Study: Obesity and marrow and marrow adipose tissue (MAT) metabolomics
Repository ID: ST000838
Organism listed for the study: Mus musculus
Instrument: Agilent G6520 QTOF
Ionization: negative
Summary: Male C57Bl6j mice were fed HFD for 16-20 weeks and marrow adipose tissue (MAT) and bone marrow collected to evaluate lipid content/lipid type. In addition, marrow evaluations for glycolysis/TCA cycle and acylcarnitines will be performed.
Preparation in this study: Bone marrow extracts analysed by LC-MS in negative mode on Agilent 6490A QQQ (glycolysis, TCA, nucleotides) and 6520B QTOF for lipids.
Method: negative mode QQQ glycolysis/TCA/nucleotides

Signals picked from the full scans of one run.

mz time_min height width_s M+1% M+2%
132.874 12.37 1.0e3 8 - -
253.020 12.39 1.6e3 14 - -
346.093 12.39 1.3e3 11 - -
290.072 12.39 8.6e2 7 - -
665.336 12.39 8.4e2 43 - -
635.360 12.41 1.4e3 70 - -
330.086 12.41 1.0e3 101 - -
637.347 12.41 1.0e3 41 - -
419.208 12.41 9.6e2 20 - -
390.131 12.42 1.5e3 62 - -
250.042 12.42 1.4e3 17 - -
275.105 12.42 8.0e2 8 - -
417.186 12.44 9.6e2 28 - -
297.033 12.46 8.2e2 14 - -
545.288 12.47 1.1e3 9 - -
291.102 12.47 9.8e2 36 - -
664.339 12.47 9.6e2 45 - -
358.157 12.47 9.3e2 18 - -
514.289 12.47 8.7e2 5 - -
517.275 12.49 1.5e3 8 - -
128.034 12.49 1.4e3 26 - -
177.040 12.49 1.2e3 31 - -
180.993 12.49 9.2e2 9 - -
391.125 12.51 9.1e2 12 - -
233.062 12.51 8.0e2 5 - -
484.234 12.52 8.3e2 8 - -
227.203 12.52 7.9e2 78 - -
257.928 12.54 1.4e3 29 - -
380.978 12.54 1.1e3 127 - -
473.260 12.54 1.1e3 25 - -
699.359 12.54 9.6e2 68 42 -
458.222 12.54 8.3e2 4 - -
136.934 12.56 9.1e2 49 - -
404.997 12.56 8.9e2 74 - -
338.899 12.56 8.8e2 72 - -
431.181 12.57 1.2e3 75 - -
318.071 12.57 9.2e2 34 - -
358.160 12.57 9.2e2 28 - -
253.014 12.59 1.3e3 12 - -
401.196 12.59 8.8e2 23 - -
